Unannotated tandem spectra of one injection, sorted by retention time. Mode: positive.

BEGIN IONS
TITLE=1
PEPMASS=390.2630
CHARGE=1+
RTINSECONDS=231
84.9834 50
95.1198 7
105.0667 9
107.0870 6
109.0693 7
117.0224 11
118.9550 17
123.0057 17
130.9318 23
133.0058 15
137.1015 6
143.8332 8
144.9953 33
147.1140 7
157.0160 13
159.0258 20
161.0840 16
169.0772 9
173.1546 18
187.0827 20
201.1181 100
211.1096 24
221.1003 8
229.1404 32
247.1378 15
331.1541 29
372.2547 17
373.1832 10
END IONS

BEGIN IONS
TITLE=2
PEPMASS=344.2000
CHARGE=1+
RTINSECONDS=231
90.8792 18
102.0912 60
161.1877 18
185.2355 26
189.8513 19
198.1644 19
235.7405 22
267.0302 19
283.2473 41
284.1954 51
285.1945 100
297.1205 28
300.8877 23
305.0080 20
311.2780 23
318.9020 20
END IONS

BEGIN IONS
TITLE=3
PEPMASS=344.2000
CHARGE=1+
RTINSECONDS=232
85.0389 5
87.0249 2
93.9920 8
114.0332 5
153.0663 5
166.1663 3
187.1842 3
206.1689 2
207.1135 6
212.1024 5
223.8587 4
234.7498 5
237.2627 7
244.1778 6
266.1592 2
282.3249 6
283.3279 26
284.2732 58
285.2670 100
286.3415 22
296.0078 2
297.2743 2
301.0832 4
308.3821 7
313.1197 4
316.2274 2
326.2649 40
327.1901 47
END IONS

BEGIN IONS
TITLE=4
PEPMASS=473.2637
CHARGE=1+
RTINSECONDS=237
111.8469 4
119.0854 10
125.9125 5
221.8044 4
253.1424 4
260.7515 4
371.1644 14
375.3264 5
409.1746 100
418.4987 5
427.3563 5
455.3510 15
END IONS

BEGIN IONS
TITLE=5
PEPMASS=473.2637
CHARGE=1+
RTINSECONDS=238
193.2076 5
249.2135 5
283.2482 5
306.9493 5
313.2119 6
329.1815 8
339.2603 5
341.1839 7
343.1055 6
353.1843 7
355.3252 5
361.2561 7
365.3038 6
371.0948 17
377.1285 10
399.2422 7
401.0788 6
409.1317 39
410.0526 10
413.0743 21
413.7973 9
415.2333 18
417.1639 18
419.2914 5
437.2515 74
454.3672 8
455.2467 100
456.2806 15
END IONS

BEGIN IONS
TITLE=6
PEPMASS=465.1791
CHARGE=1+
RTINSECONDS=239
331.1555 4
369.2234 1
377.1553 3
387.1908 63
409.0711 47
409.6742 1
433.1367 100
447.3110 4
END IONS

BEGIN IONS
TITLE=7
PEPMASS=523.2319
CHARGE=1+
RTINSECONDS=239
143.0434 7
187.9003 7
312.1914 6
328.1890 6
362.8404 48
380.8519 15
387.1941 16
406.6752 7
442.8073 78
451.9692 7
460.8175 100
464.2503 8
465.1768 8
478.8228 8
END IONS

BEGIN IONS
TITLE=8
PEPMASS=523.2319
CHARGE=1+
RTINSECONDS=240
277.2593 3
339.3772 3
348.3675 5
349.3654 3
351.2505 3
355.1019 5
359.4410 3
373.1278 3
387.4567 3
393.0707 3
403.3616 4
424.9869 9
433.2502 3
438.3556 3
449.3346 2
463.1678 19
465.0806 100
465.8702 3
467.1764 5
478.3540 2
479.1762 3
486.7251 3
491.3015 3
504.6107 24
505.4212 15
506.1659 13
513.6101 3
514.6152 5
END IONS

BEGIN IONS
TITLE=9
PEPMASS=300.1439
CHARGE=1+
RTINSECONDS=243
106.0233 1
111.0377 3
127.8296 3
160.0110 3
163.1270 2
165.0172 2
188.2016 1
194.1102 10
208.1772 3
213.1950 1
215.2033 3
229.2656 2
232.2641 1
238.1900 1
240.2028 12
242.0933 1
247.1765 1
255.0114 2
257.2196 4
258.1505 1
265.2095 8
282.3528 57
283.2175 100
END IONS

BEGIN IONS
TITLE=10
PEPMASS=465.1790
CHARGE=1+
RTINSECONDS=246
331.0616 5
369.1270 1
376.9918 3
386.2847 2
387.1034 64
409.0080 58
433.0507 100
447.1793 2
END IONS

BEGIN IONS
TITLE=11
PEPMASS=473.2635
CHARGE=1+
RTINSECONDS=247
165.1079 7
213.1646 7
249.8141 8
251.1122 11
267.1318 12
281.2187 7
325.2414 7
330.2659 13
341.0799 11
353.3478 10
355.1693 6
357.2459 12
369.3489 8
371.2051 19
377.1564 11
399.1843 8
409.1440 45
410.4164 20
413.0406 9
413.7868 20
415.0971 15
417.1909 31
420.0448 6
429.3619 8
432.0293 15
437.1806 17
455.2370 100
456.1600 34
END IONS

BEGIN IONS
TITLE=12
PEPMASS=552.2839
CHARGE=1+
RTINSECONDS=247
98.8684 4
106.9173 3
133.0885 4
152.1077 3
179.8763 4
193.1671 3
233.7559 4
278.1990 3
284.3438 4
381.8180 4
391.7935 63
408.1799 4
417.4123 3
433.1553 7
445.7422 4
465.1741 8
471.7599 100
489.7718 26
523.3936 4
END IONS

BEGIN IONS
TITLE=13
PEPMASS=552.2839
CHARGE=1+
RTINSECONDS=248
221.0318 2
239.0669 4
283.1356 3
294.2528 2
327.0974 7
361.9628 3
369.0775 3
409.1142 3
433.1664 2
453.8586 4
463.9204 3
465.0689 100
465.7648 2
466.7830 6
479.3216 3
492.2399 3
493.0713 4
494.1316 10
495.1843 2
504.1988 5
505.2975 2
516.3005 7
517.2327 3
533.3104 9
534.3918 10
535.3030 8
542.7733 3
543.6179 7
END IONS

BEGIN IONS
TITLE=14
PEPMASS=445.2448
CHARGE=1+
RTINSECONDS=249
97.0650 11
98.9831 12
111.1078 12
162.0921 10
284.8704 38
300.1432 22
352.3502 11
364.8371 35
418.2790 12
427.3175 47
445.2446 100
END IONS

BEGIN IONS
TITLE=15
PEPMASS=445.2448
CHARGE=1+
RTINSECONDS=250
196.0545 5
196.9643 3
225.1710 4
257.0920 3
271.1537 8
313.2110 7
321.2326 6
325.3388 3
331.2485 7
333.2128 4
341.3080 7
347.0272 9
351.3324 3
371.2025 3
381.1283 3
384.4323 4
385.1400 7
387.0102 12
391.2230 3
399.3368 12
401.0666 8
402.8674 4
409.1564 33
417.3525 4
426.4350 6
427.3274 100
428.3210 4
429.0605 79
END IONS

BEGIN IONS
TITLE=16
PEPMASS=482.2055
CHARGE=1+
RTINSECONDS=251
131.9584 9
164.9282 10
260.8605 12
296.8640 17
297.7018 7
307.2487 9
339.2502 100
340.2556 10
375.9508 9
402.8328 40
482.2028 12
END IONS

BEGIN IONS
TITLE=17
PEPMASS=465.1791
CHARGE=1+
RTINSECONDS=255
331.1001 5
369.2529 1
377.0674 3
387.1241 65
409.0247 55
433.1028 100
447.2640 1
END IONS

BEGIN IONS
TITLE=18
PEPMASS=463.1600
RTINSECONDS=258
147.1167 2
177.0307 1
275.0077 14
351.0389 19
407.1015 100
463.1638 30
END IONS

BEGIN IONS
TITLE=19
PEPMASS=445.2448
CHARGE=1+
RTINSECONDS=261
185.1050 5
202.1655 9
227.1425 6
232.1568 8
237.8885 5
245.2203 21
253.2463 6
262.7486 13
284.8118 7
313.0545 13
329.3006 12
333.3554 11
339.1707 9
341.1339 10
346.9054 25
367.3822 14
376.8153 7
385.1396 13
387.1970 19
391.0048 8
399.2822 30
409.3056 34
424.8399 6
426.0707 7
427.2166 81
427.8412 9
429.1009 100
436.7675 12
END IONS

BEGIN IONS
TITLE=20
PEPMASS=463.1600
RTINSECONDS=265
275.0077 9
351.0389 17
407.1017 100
463.1641 29
END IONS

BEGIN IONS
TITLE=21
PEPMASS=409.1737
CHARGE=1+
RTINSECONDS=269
117.0677 4
159.0777 1
164.9809 2
189.0991 3
235.2694 3
245.2119 4
275.0574 1
285.2657 1
309.2793 1
313.2323 2
329.9653 2
331.1425 58
349.3156 5
351.3436 4
352.0683 11
353.0430 12
363.3271 1
373.2844 2
374.4094 1
377.1046 100
379.3470 1
390.3585 11
391.2717 19
392.2032 2
END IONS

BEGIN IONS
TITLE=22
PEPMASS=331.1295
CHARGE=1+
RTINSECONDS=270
83.0477 10
101.0067 3
174.9600 68
180.9839 7
227.0645 8
231.0548 43
275.0511 100
275.9085 2
283.1550 1
301.1382 2
313.1288 5
END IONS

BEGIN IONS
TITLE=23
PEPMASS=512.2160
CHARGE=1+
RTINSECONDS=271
125.8604 1
184.0543 2
314.3480 1
327.1345 1
355.1077 1
368.8835 2
378.1805 1
400.1608 1
409.2007 2
413.6601 4
425.2006 1
427.2753 1
431.8845 1
438.1686 1
452.2640 3
452.9704 1
454.3007 3
461.3010 2
466.1207 3
467.1809 16
468.7261 2
470.0595 1
476.1629 1
477.2183 2
494.5785 30
495.2034 100
503.2539 2
END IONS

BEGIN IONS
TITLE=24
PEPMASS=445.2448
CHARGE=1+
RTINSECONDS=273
138.9420 18
148.9521 5
167.0243 27
201.2193 13
221.1502 7
235.1051 8
236.9702 7
257.1774 36
271.1201 9
277.2743 5
293.3188 13
315.1404 28
346.9713 10
361.0471 21
363.3062 19
388.0052 25
409.2232 10
417.2179 39
426.4411 24
429.0857 100
429.7685 10
END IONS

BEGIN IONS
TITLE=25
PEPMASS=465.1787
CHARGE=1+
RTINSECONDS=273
331.1100 5
369.1324 2
377.0668 2
387.1483 64
408.1074 1
409.0922 32
433.0969 100
447.3436 2
END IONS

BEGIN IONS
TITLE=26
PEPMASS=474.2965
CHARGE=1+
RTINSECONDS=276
111.0061 2
136.9363 2
191.0994 1
199.1514 1
215.2455 2
223.1739 4
231.2820 1
243.1296 1
261.0367 1
325.2637 3
344.2920 2
346.2222 1
356.2566 2
357.1583 2
377.1602 4
386.3602 5
387.1646 100
388.1635 5
413.3151 2
414.1414 4
423.3148 2
427.4388 5
428.4847 1
437.3372 4
438.4079 5
455.3842 13
456.3891 12
457.2245 13
END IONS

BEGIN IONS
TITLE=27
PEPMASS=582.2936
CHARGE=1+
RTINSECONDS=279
195.2066 2
208.8753 3
222.0537 3
233.0621 5
321.7324 3
338.0183 2
339.1063 3
387.2179 2
394.3111 4
404.0179 2
410.3649 2
421.0845 2
462.3155 6
463.1591 3
466.3192 2
484.3476 4
485.2458 6
486.3275 3
494.3441 5
495.1776 100
497.1568 3
522.6295 10
524.5777 5
535.5420 3
545.7953 8
546.5477 2
564.2053 13
565.1475 10
END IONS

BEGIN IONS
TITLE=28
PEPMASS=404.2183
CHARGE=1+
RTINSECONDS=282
90.9909 17
98.9668 20
125.8822 17
154.9185 18
164.9293 100
242.0442 18
257.0052 18
266.8801 31
306.8511 31
338.2138 19
342.9586 19
349.0627 44
373.2171 22
386.3187 26
391.3181 18
END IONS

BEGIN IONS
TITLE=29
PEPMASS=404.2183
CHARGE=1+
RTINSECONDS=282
135.1133 8
149.1222 8
151.0754 7
225.1706 8
227.2623 7
261.2445 9
275.0473 10
305.2497 8
306.2178 10
306.9064 7
313.3393 6
319.2333 6
333.3445 6
334.3036 10
342.1014 6
344.1494 8
346.1974 8
347.2202 5
348.2538 8
351.2400 8
358.3084 6
361.4481 9
362.9291 7
368.1342 6
369.2967 9
385.3814 16
386.4027 100
387.2598 70
END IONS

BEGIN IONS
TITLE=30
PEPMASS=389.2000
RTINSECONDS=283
175.0150 3
176.0180 2
177.0199 1
231.0787 1
232.0807 1
233.0824 2
276.0712 2
277.0728 4
331.1304 3
332.1333 28
333.1353 100
389.1981 30
END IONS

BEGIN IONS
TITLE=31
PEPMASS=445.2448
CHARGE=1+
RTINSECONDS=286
141.1033 6
144.9994 8
170.1116 9
209.1442 8
244.2013 5
269.2208 12
285.3174 8
287.2600 8
315.1357 10
325.1658 13
327.2984 10
333.3393 7
341.1009 6
343.2159 7
347.2886 18
350.0971 5
358.3676 5
381.9637 4
385.4506 48
399.2236 9
403.2192 20
404.0834 11
409.3178 31
410.3514 7
411.2905 8
427.2639 100
427.8701 6
429.1409 76
END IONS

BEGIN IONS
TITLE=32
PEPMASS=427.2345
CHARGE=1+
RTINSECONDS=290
101.0591 4
110.9586 3
111.0439 4
173.2007 3
210.7856 3
226.8859 9
239.8005 2
243.8071 3
260.9615 3
268.2908 2
288.8587 5
303.8346 3
306.8505 13
328.8337 100
341.6567 3
381.3109 3
409.3140 5
END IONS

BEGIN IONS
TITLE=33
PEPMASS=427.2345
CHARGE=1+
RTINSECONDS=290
128.9101 20
141.1841 5
145.0476 6
156.1222 5
185.2085 6
225.0541 5
251.2455 7
267.1997 6
269.1725 100
287.2519 17
291.2598 6
295.2181 10
307.1409 9
313.3499 5
325.3510 6
328.8722 33
339.2163 8
343.2541 8
345.0712 8
352.9881 5
367.0908 18
368.9572 12
391.3619 24
392.3801 7
408.4706 9
409.3190 97
410.2388 42
418.4954 7
END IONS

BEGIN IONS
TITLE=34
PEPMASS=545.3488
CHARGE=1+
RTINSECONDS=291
96.0804 100
97.0837 31
107.0322 4
123.0390 3
131.8422 3
132.8635 4
199.1691 3
201.9602 4
393.7651 3
400.9932 4
464.7896 18
482.7956 7
520.9480 4
540.1971 4
END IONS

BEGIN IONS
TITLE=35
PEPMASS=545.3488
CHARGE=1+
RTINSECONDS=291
211.1055 13
305.0125 12
369.2466 34
371.1756 13
385.1454 22
411.1892 14
413.0209 15
423.4075 17
431.3287 16
447.0461 40
450.0923 29
451.2397 15
457.2184 13
460.1033 15
482.1491 26
485.1299 77
487.2011 48
488.3675 21
489.0627 36
490.1187 16
499.3708 12
501.4677 19
509.2638 31
510.5892 12
526.6580 37
527.3229 100
528.2311 76
536.6524 33
END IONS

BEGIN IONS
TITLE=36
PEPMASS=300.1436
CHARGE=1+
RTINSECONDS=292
107.9507 2
110.0309 3
111.0890 1
114.0986 4
137.0839 1
139.9511 1
142.0956 1
151.1798 2
157.0949 2
158.8923 2
165.0169 2
168.0533 5
172.2051 2
189.1353 1
199.0105 2
209.9758 2
226.1917 3
239.7655 5
240.8194 3
242.2918 2
244.1570 5
258.0992 1
264.1795 4
265.0276 1
276.9839 2
282.0382 29
283.1702 44
300.1430 100
END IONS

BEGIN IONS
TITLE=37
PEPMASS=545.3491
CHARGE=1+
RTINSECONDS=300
207.1996 11
266.2025 9
269.1515 8
283.0831 7
355.0928 11
357.2261 6
369.4525 8
383.0062 9
387.4125 12
393.2140 25
394.1320 48
399.2252 8
431.4666 10
447.2380 18
449.0544 27
450.0976 100
469.4240 7
482.4275 10
485.0962 35
487.4472 9
488.0864 7
489.1825 71
523.4406 7
526.6094 17
527.3147 34
528.3060 29
534.0397 14
545.3436 41
END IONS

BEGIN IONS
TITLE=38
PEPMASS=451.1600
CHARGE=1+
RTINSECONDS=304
117.0099 4
135.0207 3
147.0205 2
165.0312 15
175.0152 6
181.0261 2
231.0781 8
260.9927 2
275.0679 4
283.1093 2
313.1201 5
321.0289 6
331.1303 100
339.0392 13
347.0810 2
369.1827 9
377.0914 42
387.1933 62
395.1014 95
433.1540 55
451.1642 47
END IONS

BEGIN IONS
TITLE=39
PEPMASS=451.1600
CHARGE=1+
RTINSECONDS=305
331.0718 6
338.9796 1
369.0915 1
377.0342 3
387.1081 70
393.0898 1
394.1983 7
395.0417 100
432.4826 3
433.0915 63
END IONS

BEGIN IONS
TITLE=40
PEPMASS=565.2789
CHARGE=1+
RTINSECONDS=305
172.0922 4
174.0797 5
194.9807 5
217.9581 6
242.0332 5
265.0952 5
274.7823 5
331.1444 5
335.8060 6
387.1927 14
395.1010 15
433.1514 8
436.2834 5
451.1642 100
509.2177 17
END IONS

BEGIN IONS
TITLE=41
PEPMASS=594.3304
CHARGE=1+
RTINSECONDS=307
191.8949 6
213.1833 5
221.0779 5
264.2220 5
275.2367 6
285.7174 5
387.1924 13
395.0995 25
395.6856 7
419.7440 6
433.1515 11
451.1644 100
480.8705 6
481.4596 6
575.7650 6
577.1382 8
END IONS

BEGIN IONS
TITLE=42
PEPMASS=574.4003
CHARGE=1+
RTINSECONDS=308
133.0860 75
382.7996 38
413.7751 47
433.7950 42
493.7417 100
554.7709 40
555.9841 34
END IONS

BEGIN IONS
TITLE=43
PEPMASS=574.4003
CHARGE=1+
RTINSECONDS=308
314.2009 4
325.1401 6
385.3234 5
388.1401 3
410.2572 3
431.1964 8
437.0755 4
469.2185 6
475.9248 4
477.1304 4
481.4703 9
487.2951 11
488.6701 12
489.4661 4
514.3027 6
515.5719 3
516.4849 5
518.1119 6
531.0460 3
535.9523 4
537.8928 6
538.6614 5
539.4305 6
555.3325 13
556.4634 45
557.3645 20
565.2031 100
565.8591 27
END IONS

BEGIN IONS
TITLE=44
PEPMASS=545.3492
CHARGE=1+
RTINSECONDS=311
168.8427 9
179.2160 9
181.1145 16
197.1194 11
301.0795 8
305.2744 8
326.1327 16
339.3960 12
349.1770 23
352.3019 8
357.1573 18
365.3154 18
377.1484 13
393.0732 27
393.9721 15
402.1044 12
408.7999 8
433.0901 18
449.3768 17
461.0741 16
485.0770 10
489.1011 100
499.4656 9
510.2069 25
513.4575 31
526.7233 25
527.4038 27
528.4116 49
END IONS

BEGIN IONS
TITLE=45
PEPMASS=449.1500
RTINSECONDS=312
147.1167 4
260.9921 34
328.8342 6
337.0233 29
389.3419 1
393.0859 100
403.3549 1
413.3427 4
431.3518 8
449.1475 80
END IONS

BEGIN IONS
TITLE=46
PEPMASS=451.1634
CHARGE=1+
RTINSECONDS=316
331.2004 2
377.0927 1
387.1664 22
395.0972 100
395.9199 1
433.1929 20
442.9270 1
END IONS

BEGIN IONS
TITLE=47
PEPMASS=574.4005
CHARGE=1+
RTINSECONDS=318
157.0361 8
181.0781 10
239.2048 8
261.2245 15
305.2385 8
357.1785 9
385.3101 9
386.3518 10
431.2265 11
458.1997 11
477.2270 14
485.2716 16
487.3158 36
488.3546 17
489.3862 10
507.9741 44
510.8308 20
515.2535 11
516.0867 9
517.3127 8
518.4711 20
538.1348 14
539.2157 38
542.4647 10
555.4364 41
556.4525 100
557.3568 61
565.6722 22
END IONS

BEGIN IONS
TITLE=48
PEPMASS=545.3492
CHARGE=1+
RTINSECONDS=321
173.0923 21
253.1852 10
293.2582 13
311.2806 12
312.2513 16
314.2047 10
322.2918 25
323.1189 14
335.1308 11
345.1754 30
353.2555 13
357.1881 29
371.0847 20
375.2604 14
408.7752 18
413.7238 16
419.2685 12
425.1233 25
429.0406 13
445.0073 15
455.2903 13
457.2788 25
477.3939 29
485.1396 100
489.1878 87
509.2289 54
513.3729 15
527.3282 76
END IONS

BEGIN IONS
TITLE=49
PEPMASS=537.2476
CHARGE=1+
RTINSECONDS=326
100.0382 4
181.0255 8
184.0713 5
263.8551 4
267.8981 5
300.0533 6
339.2513 8
340.2536 8
369.1821 100
395.4173 5
416.0405 7
447.1695 13
479.1935 10
END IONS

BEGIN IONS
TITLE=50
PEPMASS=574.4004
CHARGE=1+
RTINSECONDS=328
279.1253 9
301.2641 12
324.2907 12
333.2287 12
371.2819 9
387.3681 18
389.0132 12
398.3474 19
431.1787 25
438.1237 11
442.0469 10
461.2761 9
462.3601 13
481.3267 18
487.5290 14
488.3309 23
489.1270 23
497.8708 8
511.7560 17
514.1354 23
516.1342 28
519.3411 10
538.2115 17
539.3994 18
555.4409 46
556.3740 95
557.3912 100
564.9304 14
END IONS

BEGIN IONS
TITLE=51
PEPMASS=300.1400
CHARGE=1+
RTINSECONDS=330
90.0573 9
99.1038 13
106.0937 5
112.0618 9
114.0836 14
123.1084 6
143.0476 9
146.0423 6
154.1809 5
158.1147 9
168.0160 11
172.1916 7
207.0753 10
211.9688 19
218.0676 8
226.2579 16
227.1968 15
239.1906 7
240.9510 9
243.2634 4
245.0420 4
256.2616 6
258.0911 6
264.7363 33
268.9924 4
272.1788 6
282.2184 60
283.1808 100
END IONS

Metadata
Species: Homo sapiens
Instrument: LTQ Velos ETD
Study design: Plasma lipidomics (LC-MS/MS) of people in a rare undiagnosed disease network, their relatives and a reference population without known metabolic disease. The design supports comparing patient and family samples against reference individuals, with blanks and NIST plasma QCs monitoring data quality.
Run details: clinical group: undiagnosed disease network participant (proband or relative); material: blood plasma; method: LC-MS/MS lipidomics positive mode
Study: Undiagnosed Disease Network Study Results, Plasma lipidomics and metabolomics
